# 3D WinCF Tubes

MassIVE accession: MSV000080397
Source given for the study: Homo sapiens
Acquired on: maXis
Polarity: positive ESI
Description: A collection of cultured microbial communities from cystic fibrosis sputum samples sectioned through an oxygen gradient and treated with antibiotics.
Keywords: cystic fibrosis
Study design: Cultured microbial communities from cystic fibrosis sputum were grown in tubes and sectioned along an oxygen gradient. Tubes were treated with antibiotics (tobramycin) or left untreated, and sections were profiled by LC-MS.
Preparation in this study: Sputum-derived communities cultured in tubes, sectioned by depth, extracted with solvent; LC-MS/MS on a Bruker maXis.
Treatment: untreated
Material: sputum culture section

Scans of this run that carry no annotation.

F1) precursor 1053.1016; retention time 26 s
111.9416 6
130.0866 6
132.0975 6
137.0462 7
167.9697 6
175.0024 5
190.0090 6
366.1380 6
861.6477 6
922.0072 100
923.0037 23
924.0272 14
929.8326 6

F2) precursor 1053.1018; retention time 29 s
132.1007 12
922.0092 100
923.0122 30
923.1407 4
924.0254 8

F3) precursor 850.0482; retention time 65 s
150.0444 13
175.0005 13
221.0826 10
281.1166 8
295.1013 8
299.9702 14
311.1902 12
329.0353 7
358.6870 8
370.1160 10
386.9776 6
432.0504 11
485.9913 10
499.9199 12
503.9324 6
510.8773 7
529.7803 8
531.0942 6
546.7700 7
573.1618 8
593.0721 11
616.9856 8
638.8721 10
640.7325 14
648.1909 11
650.9064 6
688.1002 12
735.6520 8
744.1140 11
807.5303 12
807.7619 7
807.9966 100
808.1404 8
809.0043 25
810.0193 7
839.7902 9

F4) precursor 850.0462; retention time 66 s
96.9266 12
140.0624 8
190.0147 10
194.8902 7
223.2070 8
290.0827 8
295.0981 9
297.0991 13
299.0622 9
301.0628 8
360.9761 12
365.0703 8
406.0916 10
406.8250 9
423.9043 15
448.3658 7
451.1312 9
500.9252 7
511.8171 7
515.9539 8
528.7563 9
558.6264 10
574.9530 6
675.9634 7
678.9540 7
721.2740 6
807.9987 100
808.1297 10
808.3218 9
808.5084 11
809.0142 37
809.0624 8
810.0465 9
810.7935 7
812.5661 10
850.0505 9

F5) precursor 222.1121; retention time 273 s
56.0039 5
99.0260 5
105.0678 7
109.0683 4
117.0699 4
125.0388 6
128.0474 9
129.0424 5
135.0406 5
143.0755 5
144.0782 6
151.0419 5
152.0488 19
153.0446 11
163.0799 7
170.0602 6
171.0556 11
178.0296 5
179.0595 100
180.0645 7
182.0840 6
196.0712 5
197.0685 6
198.0664 5
207.0538 12

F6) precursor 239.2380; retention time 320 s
116.0484 12
120.0406 14
136.0474 12
139.0526 11
144.0760 11
146.0656 12
147.0644 11
151.9056 13
154.0654 14
155.0529 11
156.0818 11
158.0675 14
159.0682 61
167.0694 21
168.0817 17
170.0606 15
172.0728 35
176.0751 17
179.0607 37
180.0593 14
182.0934 11
184.0760 100
185.0879 20
186.0909 19
187.1293 13
192.0616 12
193.0752 64
194.0787 13
195.0950 11
197.0712 19
198.0903 19
199.0974 14
200.1030 13
207.0457 11
208.0509 11
226.0715 35

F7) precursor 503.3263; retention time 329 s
54.9659 6
70.0386 5
102.0897 4
105.0677 6
109.0288 4
162.0508 4
183.0025 5
205.1619 5
218.0779 4
243.0923 5
243.9361 4
244.1068 4
244.1685 100
245.1725 13
259.9628 5
260.1641 60
261.1693 8
262.1640 5
286.9961 4
300.9140 5
338.9890 6
403.0802 4

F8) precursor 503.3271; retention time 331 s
91.9849 10
106.0624 15
110.0671 15
131.0464 14
138.0533 12
140.0645 10
159.0661 11
175.0293 13
177.0497 13
189.1167 13
232.2234 15
234.9120 10
240.0954 19
244.1700 75
245.1704 20
252.8205 13
260.1650 100
261.1666 12
286.0574 11
286.9861 18
299.1649 12
303.0282 12
306.1748 10
308.0420 10
313.2131 11
313.6601 10
326.9435 12
331.0719 14
338.2978 10
339.2234 10
343.1780 10
385.2392 12
437.1557 12
439.0446 13
446.1707 11
447.3472 11

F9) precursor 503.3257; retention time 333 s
101.9854 7
145.0989 9
162.0712 8
175.0294 9
207.0313 13
227.1263 8
238.0914 12
244.1697 65
245.1702 39
246.1767 14
260.1645 100
261.1690 18
262.1663 7
263.9169 13
266.9645 7
283.1533 7
299.1823 8
304.8647 12
315.0417 8
323.8956 7
327.2923 9
339.9122 10
340.1431 12
345.1769 10
350.2179 8
365.1649 9
372.8822 9
394.0680 14
402.8849 9
409.2740 9
418.7913 10
421.1907 7
486.2936 8
487.3682 9
487.9169 12
501.0583 14

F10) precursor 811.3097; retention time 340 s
134.0192 8
135.0013 5
149.0185 8
151.0077 7
167.0153 6
245.1143 8
249.1549 5
269.9021 6
309.1595 6
335.9364 6
343.1928 6
353.3123 8
371.2181 7
391.0511 6
395.0906 6
409.1651 5
425.1345 100
425.1859 5
425.2884 5
426.1401 14
427.1388 20
428.7635 7
451.8488 6
458.8009 6
484.0561 6
502.0910 5
514.0226 5
537.1583 9
548.2816 5
594.1666 6
615.0662 5
638.2089 5
651.9210 5
653.0002 5
686.8700 5
751.3213 5

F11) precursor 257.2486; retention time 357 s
84.9595 18
91.0492 17
92.0630 27
111.0432 17
119.0440 24
132.0405 21
142.0643 25
143.0849 21
144.0448 22
147.0762 18
158.0584 24
159.0670 100
160.0700 54
172.0735 48
172.1014 28
173.0774 20
175.0582 45
184.0772 51
185.0784 13
186.0877 25
197.0731 17
199.0972 17
214.1010 15

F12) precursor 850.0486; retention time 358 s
82.9414 17
154.0888 17
175.0660 18
176.0669 12
197.0297 12
211.0432 15
281.1382 13
296.1571 13
308.9531 15
340.1318 13
388.3980 14
404.0265 12
430.2174 12
437.1921 100
438.1202 13
438.2014 50
438.2742 16
452.3810 13
459.2563 11
479.8663 14
491.1138 14
514.0087 12
516.8881 13
532.1754 13
607.1836 14
651.1898 12
661.7477 13
692.1309 16
696.0063 15
698.0583 15
703.1620 13
713.3456 14
783.2108 12
807.9995 98
808.1017 14
808.9818 16
